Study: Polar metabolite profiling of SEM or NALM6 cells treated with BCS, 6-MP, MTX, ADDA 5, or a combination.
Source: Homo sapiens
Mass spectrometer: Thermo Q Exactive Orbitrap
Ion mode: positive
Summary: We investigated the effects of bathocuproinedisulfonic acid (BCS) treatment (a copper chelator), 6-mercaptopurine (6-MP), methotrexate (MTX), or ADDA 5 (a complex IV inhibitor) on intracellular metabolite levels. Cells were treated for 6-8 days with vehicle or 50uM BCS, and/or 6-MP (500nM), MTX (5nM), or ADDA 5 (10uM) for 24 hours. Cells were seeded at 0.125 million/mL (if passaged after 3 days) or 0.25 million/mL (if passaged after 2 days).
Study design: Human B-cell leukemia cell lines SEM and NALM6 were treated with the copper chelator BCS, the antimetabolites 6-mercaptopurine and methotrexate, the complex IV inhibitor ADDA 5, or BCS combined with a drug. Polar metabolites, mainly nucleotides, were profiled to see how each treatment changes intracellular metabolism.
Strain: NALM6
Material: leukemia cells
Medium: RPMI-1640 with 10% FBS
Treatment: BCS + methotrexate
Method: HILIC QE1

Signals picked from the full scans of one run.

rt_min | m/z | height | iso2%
11.19 | 245.077 | 9.5e4 | -
11.19 | 337.076 | 5.9e4 | -
11.19 | 663.452 | 3.8e4 | -
11.19 | 354.987 | 3.5e4 | -
11.19 | 206.044 | 3.2e4 | -
11.22 | 142.938 | 7.2e4 | -
11.22 | 675.168 | 6.0e4 | -
11.22 | 525.280 | 5.0e4 | -
11.22 | 202.108 | 4.8e4 | -
11.22 | 406.059 | 3.3e4 | -
11.22 | 181.083 | 3.2e4 | -
11.24 | 164.920 | 4.5e4 | -
11.24 | 993.704 | 4.1e4 | -
11.24 | 197.103 | 3.8e4 | -
11.24 | 150.018 | 3.2e4 | -
11.27 | 206.083 | 2.2e5 | -
11.27 | 384.077 | 1.0e5 | -
11.27 | 485.091 | 7.0e4 | -
11.27 | 182.091 | 5.3e4 | -
11.27 | 389.032 | 4.4e4 | -
11.27 | 365.101 | 4.1e4 | -
11.27 | 386.080 | 4.0e4 | -
11.27 | 123.100 | 3.8e4 | -
11.27 | 186.039 | 3.8e4 | -
11.27 | 395.110 | 3.7e4 | -
11.27 | 321.092 | 3.5e4 | -
11.27 | 271.053 | 3.4e4 | -
11.30 | 99.079 | 8.2e5 | -
11.30 | 284.060 | 1.4e5 | -
11.30 | 412.389 | 6.5e4 | -
11.30 | 180.078 | 4.0e4 | -
11.33 | 320.061 | 1.6e5 | -
11.33 | 270.148 | 5.5e4 | -
11.33 | 137.046 | 5.0e4 | -
11.33 | 254.120 | 3.5e4 | -
11.35 | 261.993 | 4.8e4 | -
11.38 | 466.013 | 4.5e4 | -
11.41 | 709.934 | 2.4e5 | -
11.41 | 439.224 | 5.6e4 | -
11.41 | 179.045 | 4.4e4 | -
11.41 | 302.244 | 3.2e4 | -
11.44 | 484.975 | 3.3e5 | -
11.44 | 444.031 | 3.1e5 | -
11.44 | 710.077 | 2.7e5 | -
11.44 | 710.220 | 2.2e5 | -
11.44 | 709.791 | 2.1e5 | -
11.44 | 502.002 | 1.9e5 | -
11.44 | 828.088 | 1.8e5 | -
11.44 | 827.921 | 1.2e5 | -
11.44 | 292.982 | 1.2e5 | -
11.44 | 621.568 | 1.2e5 | -
11.44 | 709.647 | 1.2e5 | -
11.44 | 710.363 | 1.1e5 | -
11.44 | 310.008 | 1.0e5 | -
11.44 | 314.963 | 1.0e5 | -
11.44 | 176.994 | 1.0e5 | -
11.44 | 613.125 | 9.1e4 | -
11.44 | 416.985 | 6.9e4 | -
11.44 | 417.969 | 6.9e4 | -
11.44 | 462.361 | 6.5e4 | -
11.44 | 617.947 | 5.6e4 | -
11.44 | 305.141 | 5.2e4 | -
11.44 | 97.991 | 4.8e4 | -
11.44 | 546.047 | 4.1e4 | -
11.44 | 283.064 | 3.8e4 | -
11.44 | 192.138 | 3.6e4 | -
11.44 | 387.165 | 3.6e4 | -
11.44 | 226.159 | 3.4e4 | -
11.44 | 368.165 | 3.4e4 | -
11.46 | 710.506 | 7.7e4 | -
11.46 | 602.019 | 6.9e4 | -
11.49 | 506.958 | 7.3e4 | -
11.49 | 680.478 | 3.8e4 | -
11.49 | 212.164 | 3.8e4 | -
11.49 | 168.069 | 3.6e4 | -
11.49 | 477.083 | 3.5e4 | -
11.52 | 363.066 | 1.8e5 | -
11.52 | 606.084 | 1.3e5 | -
11.52 | 384.967 | 1.3e5 | -
11.52 | 400.969 | 8.7e4 | -
11.52 | 362.082 | 8.0e4 | -
11.52 | 205.086 | 6.6e4 | -
11.52 | 396.077 | 4.3e4 | -
11.52 | 440.962 | 3.4e4 | -
11.54 | 125.084 | 5.8e5 | -
11.54 | 341.003 | 2.8e5 | -
11.54 | 362.985 | 2.7e5 | -
11.54 | 208.045 | 1.5e5 | -
11.54 | 152.056 | 6.3e4 | -
11.54 | 152.082 | 4.1e4 | -
11.54 | 123.079 | 3.8e4 | -
11.54 | 461.103 | 3.2e4 | -
11.57 | 124.082 | 3.0e5 | -
11.60 | 83.060 | 3.9e5 | -
11.60 | 112.039 | 2.8e5 | -
11.60 | 378.066 | 5.4e4 | -
11.60 | 406.059 | 4.1e4 | -
11.60 | 312.125 | 3.4e4 | -
11.71 | 136.062 | 8.0e5 | -
11.71 | 483.991 | 1.7e5 | -
11.71 | 383.021 | 1.0e5 | -
11.71 | 505.973 | 3.6e4 | -
11.71 | 537.037 | 3.3e4 | -
11.71 | 364.087 | 3.1e4 | -
11.74 | 284.069 | 1.8e5 | -
11.74 | 361.039 | 1.3e5 | -
11.74 | 359.058 | 7.3e4 | -
11.74 | 241.027 | 6.4e4 | -
11.74 | 386.012 | 3.2e4 | -
11.76 | 828.422 | 1.1e5 | -
11.76 | 440.942 | 5.4e4 | -
11.76 | 255.043 | 5.2e4 | -
11.76 | 259.939 | 3.2e4 | -
11.79 | 243.965 | 1.4e5 | -
11.79 | 248.040 | 6.6e4 | -
11.79 | 320.001 | 4.0e4 | -
11.79 | 284.991 | 3.7e4 | -
11.79 | 285.155 | 3.6e4 | -
11.79 | 507.108 | 3.5e4 | -
11.79 | 190.107 | 3.3e4 | -
11.79 | 712.074 | 3.3e4 | -
11.82 | 125.084 | 4.1e5 | -
11.82 | 344.048 | 4.1e5 | 8
11.82 | 633.160 | 2.0e5 | -
11.82 | 407.043 | 1.5e5 | -
11.82 | 402.087 | 1.4e5 | -
11.82 | 350.056 | 1.1e5 | -
11.82 | 124.050 | 9.3e4 | -
11.82 | 159.040 | 8.3e4 | -
11.82 | 245.077 | 7.2e4 | -
11.82 | 185.055 | 6.7e4 | -
11.82 | 181.990 | 6.1e4 | -
11.82 | 227.048 | 6.0e4 | -
11.82 | 179.081 | 5.2e4 | -
11.82 | 168.011 | 4.6e4 | -
11.82 | 611.178 | 4.4e4 | -
11.82 | 149.064 | 4.3e4 | -
11.82 | 184.006 | 4.3e4 | -
11.82 | 464.081 | 4.2e4 | -
11.82 | 392.082 | 3.9e4 | -
11.82 | 360.055 | 3.5e4 | -
11.82 | 485.171 | 3.4e4 | -
11.82 | 197.055 | 3.2e4 | -
11.85 | 288.082 | 1.1e5 | -
11.85 | 189.159 | 1.1e5 | -
11.85 | 289.066 | 9.1e4 | -
11.85 | 640.044 | 7.4e4 | -
11.85 | 157.061 | 3.8e4 | -
11.85 | 403.061 | 3.8e4 | -
11.87 | 364.146 | 3.6e4 | -
11.90 | 351.150 | 5.5e4 | -
11.90 | 209.055 | 3.2e4 | -
11.93 | 83.060 | 3.4e5 | -
11.93 | 485.053 | 4.6e4 | -
11.95 | 407.985 | 1.1e5 | -
11.95 | 480.097 | 9.4e4 | -
11.95 | 463.071 | 4.3e4 | -
12.01 | 424.101 | 1.4e5 | -
12.01 | 412.940 | 5.0e4 | -
12.06 | 125.084 | 3.0e5 | -
12.06 | 119.085 | 1.0e5 | -
12.09 | 100.063 | 4.5e5 | -
12.09 | 116.070 | 3.9e5 | -
12.09 | 124.082 | 2.6e5 | -
12.09 | 133.097 | 2.2e5 | -
12.09 | 85.039 | 1.8e5 | -
12.09 | 334.076 | 1.0e5 | -
12.09 | 115.086 | 8.3e4 | -
12.09 | 333.092 | 5.5e4 | -
12.09 | 238.089 | 4.7e4 | -
12.09 | 302.245 | 4.2e4 | -
12.09 | 367.005 | 4.1e4 | -
12.09 | 230.065 | 3.3e4 | -
12.09 | 421.334 | 3.2e4 | -
12.12 | 72.068 | 1.2e5 | -
12.12 | 710.077 | 1.0e5 | -
12.12 | 379.043 | 3.3e4 | -
12.15 | 180.972 | 6.0e4 | -
12.15 | 158.986 | 3.7e4 | -
12.15 | 238.997 | 3.3e4 | -
12.17 | 162.961 | 1.2e5 | -
12.17 | 119.085 | 9.4e4 | -
12.17 | 369.249 | 7.7e4 | -
12.17 | 184.108 | 7.6e4 | -
12.17 | 184.943 | 5.0e4 | -
12.17 | 139.988 | 4.0e4 | -
12.17 | 181.014 | 4.0e4 | -
12.17 | 168.029 | 3.4e4 | -
12.20 | 828.590 | 6.8e4 | -
12.20 | 710.363 | 4.8e4 | -
12.20 | 827.921 | 4.2e4 | -
12.20 | 128.070 | 3.7e4 | -
12.20 | 136.075 | 3.2e4 | -
12.20 | 125.093 | 3.1e4 | -
12.23 | 403.118 | 4.6e4 | -
12.26 | 345.044 | 1.3e5 | -
12.26 | 123.100 | 3.4e4 | -
12.28 | 408.113 | 2.3e5 | -
12.28 | 386.071 | 6.0e4 | -
12.28 | 381.085 | 3.3e4 | -
